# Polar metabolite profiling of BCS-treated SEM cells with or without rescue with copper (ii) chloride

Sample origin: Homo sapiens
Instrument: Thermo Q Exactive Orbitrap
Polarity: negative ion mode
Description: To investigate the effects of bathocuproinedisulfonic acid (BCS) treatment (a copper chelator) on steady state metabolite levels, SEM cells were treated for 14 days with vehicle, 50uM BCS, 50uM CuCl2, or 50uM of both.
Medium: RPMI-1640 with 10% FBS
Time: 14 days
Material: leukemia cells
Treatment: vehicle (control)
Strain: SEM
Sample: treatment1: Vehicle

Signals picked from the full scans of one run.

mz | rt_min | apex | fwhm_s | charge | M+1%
535.948 | 11.18 | 1.1e5 | 10 | - | -
170.028 | 11.18 | 1.1e5 | 76 | - | -
252.491 | 11.18 | 9.8e4 | 9 | - | -
279.015 | 11.20 | 1.1e6 | 11 | - | -
545.968 | 11.20 | 5.5e5 | 15 | 1 | 25
625.940 | 11.20 | 1.9e5 | 20 | - | -
91.022 | 11.20 | 1.7e6 | 11 | - | -
558.912 | 11.20 | 5.6e5 | 16 | 1 | 24
517.973 | 11.20 | 2.0e5 | 11 | - | -
506.018 | 11.20 | 1.8e5 | 10 | - | -
396.970 | 11.20 | 1.5e5 | 10 | - | -
524.962 | 11.20 | 1.4e5 | 8 | - | -
265.056 | 11.20 | 1.2e5 | 9 | - | -
565.959 | 11.20 | 1.2e5 | 15 | 1 | 51
532.448 | 11.20 | 1.1e5 | 9 | - | -
113.061 | 11.20 | 9.8e4 | 7 | - | -
395.023 | 11.22 | 3.0e5 | 6 | - | -
241.012 | 11.23 | 1.0e6 | 10 | 1 | 6
402.995 | 11.23 | 7.2e5 | 13 | 1 | 10
177.004 | 11.23 | 3.2e5 | 13 | - | -
156.030 | 11.23 | 2.1e5 | 16 | - | -
135.072 | 11.23 | 1.7e5 | 12 | - | -
280.018 | 11.23 | 1.7e5 | 11 | - | -
295.046 | 11.23 | 1.5e5 | 12 | - | -
92.022 | 11.23 | 1.3e5 | 435 | - | -
205.035 | 11.23 | 1.1e5 | 17 | - | -
549.939 | 11.25 | 2.7e5 | 21 | 1 | 27
395.027 | 11.25 | 4.3e5 | 11 | - | -
239.004 | 11.25 | 2.4e5 | 30 | - | -
163.040 | 11.25 | 1.9e5 | 11 | - | -
241.035 | 11.25 | 1.7e5 | 11 | - | -
135.025 | 11.25 | 1.5e5 | 12 | - | -
255.015 | 11.25 | 1.5e5 | 13 | - | -
394.032 | 11.25 | 1.2e5 | 12 | - | -
234.062 | 11.25 | 1.2e5 | 12 | - | -
159.030 | 11.25 | 1.2e5 | 38 | - | -
177.092 | 11.25 | 1.2e5 | 73 | - | -
536.068 | 11.25 | 1.0e5 | 9 | - | -
221.155 | 11.25 | 1.0e5 | 31 | - | -
251.041 | 11.27 | 2.5e5 | 27 | - | -
179.020 | 11.28 | 1.5e6 | 14 | 1 | 6
267.036 | 11.28 | 5.3e5 | 12 | - | -
319.044 | 11.28 | 3.5e5 | 10 | 1 | 13
287.041 | 11.28 | 1.5e5 | 24 | - | -
106.023 | 11.28 | 1.2e5 | 16 | - | -
362.051 | 11.28 | 9.9e4 | 11 | - | -
278.052 | 11.28 | 9.6e4 | 9 | - | -
175.036 | 11.30 | 1.5e6 | 9 | 1 | 5
132.030 | 11.30 | 1.4e6 | 9 | - | -
247.046 | 11.30 | 1.2e6 | 9 | 1 | 10
261.966 | 11.30 | 9.1e5 | 16 | 1 | 8
249.025 | 11.30 | 4.0e5 | 15 | 1 | 11
388.966 | 11.30 | 3.2e5 | 24 | 1 | 18
367.031 | 11.30 | 2.3e5 | 14 | - | -
346.057 | 11.30 | 1.1e5 | 28 | - | -
204.999 | 11.30 | 1.1e5 | 27 | - | -
281.051 | 11.32 | 2.8e5 | 14 | - | -
509.059 | 11.32 | 2.2e5 | 11 | 1 | 27
293.051 | 11.33 | 1.2e6 | 12 | 1 | 12
249.062 | 11.33 | 4.8e5 | 11 | 1 | 12
141.019 | 11.33 | 1.2e5 | 36 | - | -
259.022 | 11.33 | 1.1e5 | 12 | - | -
291.084 | 11.33 | 1.1e5 | 23 | - | -
363.057 | 11.33 | 1.0e5 | 39 | - | -
363.069 | 11.35 | 4.5e5 | 27 | - | -
309.047 | 11.35 | 3.3e5 | 32 | 1 | 7
347.062 | 11.35 | 1.8e5 | 15 | - | -
289.056 | 11.35 | 1.4e5 | 23 | - | -
451.073 | 11.35 | 1.2e5 | 12 | - | -
206.031 | 11.38 | 1.3e5 | 20 | - | -
237.004 | 11.38 | 1.2e5 | 11 | - | -
341.073 | 11.40 | 1.2e6 | 11 | 1 | 12
275.041 | 11.40 | 8.7e5 | 38 | 1 | 12
221.030 | 11.40 | 6.8e5 | 15 | 1 | 9
257.030 | 11.40 | 4.1e5 | 15 | 1 | 12
321.047 | 11.40 | 2.8e5 | 22 | - | -
185.046 | 11.40 | 1.9e5 | 12 | - | -
323.062 | 11.40 | 1.6e5 | 19 | - | -
391.089 | 11.40 | 1.4e5 | 15 | 1 | 13
122.033 | 11.40 | 1.1e5 | 53 | - | -
315.036 | 11.43 | 2.5e5 | 14 | 1 | 15
742.072 | 11.43 | 1.1e5 | 9 | - | -
271.009 | 11.43 | 9.8e4 | 29 | - | -
201.004 | 11.48 | 1.6e6 | 12 | 1 | 6
335.007 | 11.48 | 1.2e6 | 8 | 1 | 9
246.990 | 11.48 | 6.0e5 | 6 | - | -
300.950 | 11.48 | 4.7e5 | 14 | - | -
173.009 | 11.48 | 4.3e5 | 27 | - | -
72.993 | 11.48 | 4.0e5 | 11 | - | -
334.010 | 11.48 | 3.1e5 | 9 | - | -
365.017 | 11.48 | 2.2e5 | 9 | - | -
299.041 | 11.48 | 1.4e5 | 29 | - | -
263.022 | 11.48 | 1.4e5 | 11 | - | -
275.088 | 11.48 | 1.3e5 | 9 | - | -
140.981 | 11.48 | 1.3e5 | 12 | - | -
378.927 | 11.48 | 1.2e5 | 14 | - | -
299.954 | 11.48 | 1.2e5 | 14 | - | -
307.011 | 11.48 | 1.2e5 | 9 | - | -
227.020 | 11.48 | 1.0e5 | 35 | - | -
291.017 | 11.50 | 1.2e5 | 9 | - | -
